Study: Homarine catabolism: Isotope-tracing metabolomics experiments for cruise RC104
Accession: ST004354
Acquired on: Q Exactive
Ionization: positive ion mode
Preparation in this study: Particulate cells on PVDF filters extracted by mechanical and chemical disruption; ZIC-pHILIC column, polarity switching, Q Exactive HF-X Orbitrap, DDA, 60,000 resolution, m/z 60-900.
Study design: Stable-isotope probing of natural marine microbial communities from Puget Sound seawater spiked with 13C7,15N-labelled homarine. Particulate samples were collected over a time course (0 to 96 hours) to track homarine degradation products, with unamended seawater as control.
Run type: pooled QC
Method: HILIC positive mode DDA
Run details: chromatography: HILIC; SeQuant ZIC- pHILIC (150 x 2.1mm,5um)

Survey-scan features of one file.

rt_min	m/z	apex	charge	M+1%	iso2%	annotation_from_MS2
8.87	197.114	1.1e5	1	9	-
8.87	153.054	7.0e4	-	-	-
8.89	236.149	2.2e6	1	12	1
8.89	146.117	3.8e5	1	6	-
8.91	118.086	2.9e6	1	5	-
8.91	139.018	6.8e5	-	-	-
8.91	146.075	3.0e5	-	-	-
8.91	158.154	2.5e5	-	-	-
8.96	121.032	5.6e6	1	4	5	C4H9O2S+
8.96	165.058	1.5e5	-	-	-
8.98	181.031	5.8e4	-	-	-
9.02	180.102	3.6e5	1	13	-	C10H14NO2+
9.02	124.041	3.3e5	-	-	-
9.02	97.992	2.1e5	-	-	-
9.02	189.123	2.0e5	1	10	-	C8H17N2O3+
9.02	225.982	1.7e5	1	5	105
9.02	129.102	1.2e5	-	-	-
9.02	171.049	8.5e4	-	-	-
9.02	173.047	8.4e4	-	-	-
9.04	160.097	9.5e5	1	6	1
9.04	194.084	1.4e5	-	-	-
9.04	166.086	1.3e5	1	11	-
9.04	180.044	1.1e5	-	-	-
9.06	82.014	6.1e4	-	-	-
9.09	142.052	6.3e4	-	-	-
9.11	165.070	1.4e5	1	4	-
9.14	166.064	3.6e5	-	-	-
9.14	143.048	6.8e4	-	-	-
9.16	165.068	2.9e5	1	2	-
9.16	130.086	8.7e4	1	8	-	C6H12NO2+
9.18	141.051	5.3e5	-	-	-
9.27	146.081	1.5e5	1	6	-	C6H12NO3+
9.36	155.081	4.3e6	1	7	-
9.46	146.117	2.9e5	1	9	-	C7H16NO2+
9.48	106.087	6.2e5	1	4	-	C4H11NO2 [M+H]+
9.48	158.117	1.3e5	1	7	-
9.52	116.071	5.7e6	1	0	-
9.52	70.066	4.8e5	1	4	-
9.52	117.074	3.1e5	1	3	-
9.55	284.099	5.4e4	-	-	-
9.59	155.010	1.5e5	-	-	-
9.68	198.089	8.1e4	-	-	-
9.70	246.097	8.5e4	-	-	-	C10H16NO6+
9.73	144.102	1.5e6	1	7	-
9.73	134.081	3.3e5	-	-	-
9.73	152.070	1.4e5	1	9	-
9.73	755.019	6.6e4	-	-	-
9.75	757.016	8.1e4	-	-	-
9.77	759.013	7.5e4	-	-	-
9.86	142.086	1.5e5	1	8	-
9.88	174.149	7.9e4	-	-	-
9.88	98.985	6.3e4	-	-	-
9.90	145.061	8.1e4	-	-	-
9.92	132.102	2.2e7	1	0	-
9.92	133.105	1.5e6	1	4	-
9.92	143.081	1.1e6	1	7	-
9.92	166.086	3.1e5	1	9	-
9.96	133.099	8.9e4	-	-	-
10.01	160.097	5.0e5	1	7	-
10.05	137.051	1.2e5	-	-	-
10.05	148.042	1.2e5	-	-	-
10.07	141.000	6.5e4	-	-	-
10.09	182.081	1.5e5	-	-	-
10.19	162.112	2.1e6	1	7	-	C7H16NO3+
10.19	63.027	2.3e5	-	-	-
10.19	135.454	1.3e5	-	-	-
10.21	135.047	9.4e7	1	6	5
10.21	136.047	7.1e5	-	-	-
10.21	154.980	1.6e5	-	-	-
10.21	134.642	1.5e5	-	-	-
10.21	88.064	8.5e4	-	-	-
10.21	447.051	7.8e4	-	-	-
10.21	419.551	6.5e4	-	-	-
10.23	873.074	1.9e5	-	-	-
10.23	874.072	1.8e5	1	74	74
10.23	160.133	1.4e5	-	-	-
10.23	499.056	1.0e5	-	-	-
10.23	418.553	7.9e4	-	-	-
10.23	720.018	5.5e4	-	-	-
10.26	557.052	7.3e4	-	-	-
10.26	71.038	5.4e4	-	-	-
10.28	146.117	2.7e6	1	7	-	C7H16NO2+
10.28	553.058	4.1e5	-	-	-
10.28	607.059	1.3e5	1	50	44
10.28	135.019	8.3e4	-	-	-
10.28	497.059	7.9e4	-	-	-
10.30	711.069	3.7e6	1	12	-
10.30	715.063	3.3e6	1	9	-
10.30	714.063	4.9e5	-	-	-
10.30	552.060	4.3e5	-	-	-
10.30	551.061	3.2e5	-	-	-
10.30	606.061	1.1e5	-	-	-
10.30	723.051	6.7e4	-	-	-
10.30	549.064	6.7e4	-	-	-
10.30	870.079	6.6e4	-	-	-
10.30	718.021	6.2e4	-	-	-
10.30	450.047	5.7e4	-	-	-
10.32	448.050	1.3e5	-	-	-
10.34	338.050	5.5e5	-	-	-
10.34	177.043	4.7e5	-	-	-
10.34	84.064	2.1e5	-	-	-
10.34	342.044	1.9e5	-	-	-
10.34	872.075	1.3e5	-	-	-
10.34	871.077	1.1e5	-	-	-
10.34	287.044	9.1e4	-	-	-
10.34	501.053	8.3e4	-	-	-
10.34	877.068	7.5e4	-	-	-
10.36	129.066	1.1e7	1	6	-	C5H9N2O2+
10.36	713.066	4.5e6	-	-	-
10.36	717.060	2.0e6	1	8	41
10.36	709.072	1.8e6	1	12	-
10.36	179.040	4.2e5	-	-	-
10.36	707.075	4.1e5	1	10	-
10.36	554.056	4.0e5	1	53	34
10.36	336.053	2.9e5	-	-	-
10.36	721.054	2.6e5	-	-	-
10.36	285.047	1.5e5	-	-	-
10.36	391.053	1.4e5	-	-	-
10.36	130.063	1.2e5	-	-	-
10.36	393.050	1.1e5	-	-	-
10.36	100.040	1.1e5	-	-	-
10.36	605.062	1.1e5	-	-	-
10.36	283.049	9.2e4	-	-	-
10.36	442.059	6.2e4	1	48	-
10.38	550.063	1.9e5	-	-	-
10.38	444.056	1.7e5	1	46	-
10.38	181.037	1.6e5	-	-	-
10.38	420.550	5.6e4	-	-	-
10.38	237.146	5.6e4	-	-	-
10.40	236.149	6.8e6	1	11	1	C10H22NO5+
10.40	446.053	2.1e5	-	-	-
10.40	312.547	5.8e4	-	-	-
10.42	339.048	8.8e4	-	-	-
10.42	395.047	5.9e4	-	-	-
10.46	144.065	9.3e4	-	-	-
10.49	187.108	6.4e5	1	9	-
10.51	122.096	6.1e5	-	-	-
10.53	340.047	4.3e5	-	-	-
10.57	161.092	2.7e5	-	-	-
10.59	255.107	1.7e5	1	11	-	C9H19O8+
10.61	272.134	6.6e5	1	11	2
10.61	195.076	1.6e5	1	11	-
10.63	300.165	1.1e5	-	-	-
10.63	203.097	7.5e4	-	-	-
10.63	97.029	6.2e4	-	-	-
10.63	98.060	5.7e4	-	-	-
10.70	205.986	1.1e5	-	-	-
10.70	219.960	1.0e5	-	-	-
10.70	141.000	7.1e4	-	-	-
10.70	217.963	6.9e4	-	-	-
10.72	170.009	5.7e4	-	-	-
10.75	90.055	9.6e4	-	-	-
10.75	172.991	8.6e4	-	-	-
10.75	169.028	6.8e4	-	-	-
10.84	164.960	1.0e5	1	13	-
10.85	176.128	9.2e5	1	8	-	C8H18NO3+
10.85	190.107	1.2e5	1	9	-	C8H16NO4+
10.85	289.139	6.8e4	1	19	-
10.88	156.032	2.2e5	-	-	-	Cysteinolic acid, C3H9NO4S [M+H]+
10.94	247.057	5.1e5	1	8	-
10.94	195.010	9.9e4	-	-	-
10.94	98.984	7.8e4	-	-	-
10.94	221.957	5.7e4	-	-	-
10.97	159.076	1.3e6	1	6	1
10.97	192.123	1.2e5	1	8	-
10.97	170.993	1.1e5	-	-	-
10.99	196.007	6.1e5	-	-	-
10.99	207.983	1.2e5	1	13	43
10.99	347.144	9.3e4	1	21	-	Porphyra-334, C14H22N2O8 [M+H]+
10.99	164.092	6.3e4	-	-	-
11.01	198.004	1.3e5	1	10	11
11.03	169.093	3.6e5	-	-	-
11.03	162.076	1.3e5	1	11	-
11.03	183.983	1.2e5	1	15	-
11.03	174.087	7.2e4	-	-	-
11.03	168.096	6.4e4	-	-	-
11.05	194.010	7.5e5	-	-	-
11.05	168.090	9.7e4	-	-	-
11.07	252.144	8.9e6	1	11	1	C10H22NO6+
11.07	166.957	1.1e5	-	-	-
11.11	152.983	2.8e5	1	13	67
11.11	176.092	1.1e5	-	-	-
11.11	181.986	1.0e5	-	-	-
11.11	112.095	5.5e4	-	-	-
11.14	158.981	1.1e5	-	-	-
11.14	211.984	9.6e4	-	-	-
11.16	115.958	6.3e4	-	-	-
11.18	198.010	5.7e5	-	-	-
11.18	289.929	9.3e4	-	-	-
11.21	156.984	3.6e5	1	4	-
11.21	82.014	8.6e4	-	-	-
11.21	101.108	7.2e4	-	-	-
11.23	193.053	1.3e5	1	11	-	C7H13O4S+
11.23	102.034	1.1e5	-	-	-
11.25	200.007	1.7e5	-	-	-
11.25	209.987	1.4e5	-	-	-
11.25	287.932	5.9e4	-	-	-
11.27	179.073	3.7e6	1	7	4	C7H14O3S [M+H]+
11.27	117.055	2.4e5	1	7	-
11.27	159.017	1.4e5	1	12	43
11.27	291.926	7.5e4	1	20	29
11.29	168.960	7.8e4	-	-	-
11.33	245.113	2.4e6	1	11	1	C10H17N2O5+
11.33	182.033	1.4e6	1	6	44
11.33	183.034	1.8e5	-	-	-
11.33	185.031	5.9e4	-	-	-
11.35	141.006	4.2e5	1	5	37
11.35	186.027	6.4e4	-	-	-
11.37	120.066	1.2e5	-	-	-
11.37	142.007	5.6e4	-	-	-
11.40	198.997	1.0e5	1	25	46
11.40	240.022	5.7e4	1	27	61
11.41	258.110	2.4e6	1	9	1	C8H21NO6P+
11.41	126.022	5.7e5	1	3	4	C2H7NO3S [M+H]+
11.44	132.077	1.2e6	1	4	-
11.44	90.092	8.6e5	1	4	-
11.44	90.055	5.5e5	1	4	-
11.44	147.076	2.9e5	-	-	-	Glutamine, C5H10N2O3 [M+H]+
11.46	124.038	7.8e4	-	-	-
11.46	230.044	6.4e4	-	-	-
11.48	164.067	8.8e6	1	6	1
11.48	130.047	9.2e4	-	-	-
11.48	145.133	5.8e4	-	-	-
11.50	165.068	1.1e6	1	1	7
11.50	159.076	9.2e5	1	6	-	5-hydroxyectoine, C6H10N2O3 [M+H]+
11.50	209.048	7.9e5	1	7	5
11.50	115.123	4.0e5	1	7	-	C6H15N2+
11.50	62.061	1.6e5	-	-	-
11.50	148.042	1.5e5	1	8	-
11.50	96.081	9.9e4	-	-	-
11.50	125.044	8.4e4	-	-	-
11.50	194.077	5.9e4	-	-	-
11.50	123.049	5.4e4	1	12	-
11.53	333.129	1.0e6	1	14	-
11.53	183.028	2.3e5	-	-	-
11.53	282.118	6.6e4	-	-	-	C10H20NO8+
11.55	82.014	3.4e5	-	-	-
11.57	73.532	6.4e4	-	-	-
11.59	166.064	1.3e6	-	-	-
11.59	239.021	1.2e5	-	-	-
11.59	102.128	6.3e4	-	-	-
11.61	181.031	8.8e5	-	-	-
11.61	313.000	2.8e5	-	-	-
11.61	225.020	1.5e5	1	24	-
11.64	124.041	1.5e6	-	-	-
11.64	94.547	1.5e5	-	-	-
11.64	314.997	8.4e4	-	-	-
11.66	84.045	1.2e5	-	-	-
11.66	126.041	7.2e4	-	-	-
11.68	147.076	1.1e6	1	5	-	Glutamine, C5H10N2O3 [M+H]+
11.68	130.050	6.5e5	1	6	-
11.68	104.107	6.0e5	1	6	-
11.68	314.000	6.7e4	-	-	-
11.70	269.010	8.4e4	-	-	-
11.80	199.041	1.2e5	-	-	-
11.80	132.102	1.1e5	-	-	-	C6H14NO2+
11.82	133.061	8.7e4	-	-	-
11.84	166.046	8.6e5	-	-	-
11.84	146.092	9.6e4	1	6	-
11.89	114.558	1.8e5	-	-	-
11.98	90.055	1.7e5	-	-	-
11.98	141.000	6.0e4	-	-	-
12.00	360.149	1.1e5	1	20	-
12.05	216.063	2.3e5	1	10	-
12.05	106.050	1.6e5	-	-	-
12.07	104.071	7.3e5	1	4	2	gamma-Aminobutyric acid, C4H9NO2 [M+H]+
12.07	86.061	1.0e5	1	6	40
12.09	87.045	6.3e4	-	-	-
12.12	148.060	3.7e6	1	6	1	glutamic acid, C5H9NO4 [M+H]+
12.12	130.050	7.4e5	1	7	-	C5H8NO3+
12.12	84.045	4.5e5	1	6	-
12.12	102.055	1.6e5	1	6	-
12.12	252.083	1.4e5	1	11	16
12.12	211.056	1.1e5	1	9	16
12.12	151.070	5.6e4	-	-	-
12.14	154.074	2.3e5	-	-	-
12.14	153.077	2.0e5	-	-	-
12.14	149.057	1.7e5	1	19	11
12.18	76.040	8.5e4	-	-	-
12.18	89.108	6.7e4	-	-	-
12.18	227.034	5.4e4	-	-	-
12.30	336.095	1.3e5	1	11	-
12.36	261.108	6.5e4	-	-	-
12.41	159.076	6.0e4	-	-	-
12.43	176.103	8.7e4	1	11	-	Citrulline, C6H13N3O3 [M+H]+
12.59	184.073	1.1e6	1	5	-	C5H15NO4P [M]+
12.71	134.045	1.8e5	-	-	-	C4H7NO4 [M+H]+
12.77	166.046	8.1e5	-	-	-
12.84	98.985	7.5e4	-	-	-
12.91	173.021	7.2e4	-	-	-
12.94	166.046	7.7e5	-	-	-
12.94	434.186	1.0e5	1	16	-	C15H32NO13+
12.94	141.000	7.3e4	-	-	-
12.96	318.112	8.7e4	-	-	-
12.96	135.047	8.7e4	-	-	-
13.03	165.064	6.1e4	-	-	-
13.21	141.000	7.9e4	-	-	-
13.46	143.011	7.0e4	-	-	-
13.51	166.046	7.5e5	-	-	-
13.53	182.031	1.3e5	-	-	-
13.53	199.041	1.0e5	-	-	-
13.74	166.046	7.8e5	-	-	-
13.92	339.264	8.6e4	-	-	-
14.08	95.050	5.6e4	-	-	-
14.10	166.046	8.0e5	-	-	-
14.10	259.147	2.4e5	1	13	-
14.10	104.071	1.8e5	-	-	-
14.10	122.006	1.7e5	-	-	-
14.10	155.982	1.7e5	1	13	16
14.10	231.983	8.6e4	-	-	-
14.10	116.002	8.2e4	-	-	-
14.13	197.008	3.7e5	-	-	-
14.15	237.987	5.7e4	-	-	-
14.27	224.979	7.1e4	1	12	-
14.40	204.995	1.9e5	-	-	-
14.42	222.008	6.1e4	-	-	-
14.44	60.064	1.5e5	-	-	-
14.46	102.034	2.0e5	-	-	-
14.46	82.014	1.4e5	-	-	-
14.51	248.021	6.1e6	1	0	8
14.51	363.015	1.7e6	-	-	-
14.51	593.003	1.3e6	1	6	20
14.51	707.996	8.3e5	1	10	22
14.51	695.913	4.9e5	1	18	39
14.51	350.931	4.7e5	1	14	25
14.51	822.990	2.9e5	1	23	34
14.51	137.983	1.5e5	-	-	-
14.51	368.942	1.2e5	-	-	-
14.51	575.976	8.7e4	-	-	-
14.51	249.021	7.5e4	-	-	-
14.51	460.982	6.5e4	-	-	-
14.51	146.980	6.5e4	-	-	-
14.53	133.028	9.8e6	1	0	5
14.53	478.009	1.1e6	1	4	16
14.53	94.546	2.4e5	-	-	-
14.53	810.906	2.2e5	1	20	43
14.53	596.896	1.9e5	1	9	29
14.53	232.991	1.2e5	-	-	-
14.53	338.341	9.1e4	1	26	-	FA 22:1 amide, C22H43NO [M+H]+
14.53	134.027	7.4e4	-	-	-
14.53	367.958	5.6e4	1	23	-
14.53	765.493	5.5e4	-	-	-
14.55	465.925	1.4e6	1	17	29
14.55	230.995	1.2e6	-	-	-
14.55	391.958	1.2e6	1	16	24
14.55	317.991	7.3e5	1	12	17
14.55	580.919	6.1e5	1	17	36
14.55	366.909	3.8e5	1	3	18
14.55	481.903	3.0e5	1	4	22
14.55	333.968	2.7e5	1	6	-
14.55	95.044	2.6e5	-	-	-
14.55	365.011	2.4e5	-	-	-
14.55	204.995	2.0e5	-	-	-
14.55	294.975	1.8e5	1	12	-
14.55	407.935	1.6e5	-	-	-
14.55	252.977	1.6e5	-	-	-
14.55	111.039	1.4e5	-	-	-
14.55	711.890	1.2e5	-	-	-
14.55	262.034	8.2e4	1	16	-
14.55	293.990	6.7e4	-	-	-
14.55	119.069	6.4e4	-	-	-
14.57	244.023	2.8e6	1	4	2
14.57	276.964	1.3e6	1	13	15
14.57	260.001	8.1e5	1	7	-
14.57	292.941	5.0e5	-	-	-
14.57	245.024	2.9e5	1	15	-
14.57	203.998	2.1e5	-	-	-
14.57	60.045	1.3e5	-	-	-
14.57	144.982	1.2e5	-	-	-
14.57	250.025	1.0e5	-	-	-
14.57	420.901	8.7e4	-	-	-
14.57	494.868	7.4e4	-	-	-
14.57	134.025	7.0e4	-	-	-
14.57	223.005	6.6e4	-	-	-
14.57	103.051	6.5e4	-	-	-
14.57	161.059	6.2e4	-	-	-
14.57	294.937	5.8e4	-	-	-
14.59	122.547	1.5e5	-	-	-
14.59	236.985	1.0e5	-	-	-
14.61	218.974	4.8e5	-	-	-
14.61	73.532	6.8e4	-	-	-
14.61	264.013	5.8e4	-	-	-
14.63	82.538	1.1e5	-	-	-
14.63	384.934	7.0e4	1	34	-
14.65	246.021	3.5e5	-	-	-
14.67	202.997	1.8e6	1	3	1
14.67	221.007	4.9e5	-	-	-
14.67	82.014	1.5e5	-	-	-
14.92	215.081	1.2e5	-	-	-
15.00	224.979	7.6e4	-	-	-
15.03	166.046	8.0e5	-	-	-
15.17	348.967	6.1e4	-	-	-
15.30	95.049	6.3e4	-	-	-
15.35	141.000	8.7e4	1	10	-
15.76	95.049	6.1e4	-	-	-
16.51	165.064	6.0e4	-	-	-
16.60	95.049	7.2e4	-	-	-
16.62	318.112	1.0e5	-	-	-
16.67	122.006	1.7e5	-	-	-
16.67	95.049	8.3e4	-	-	-
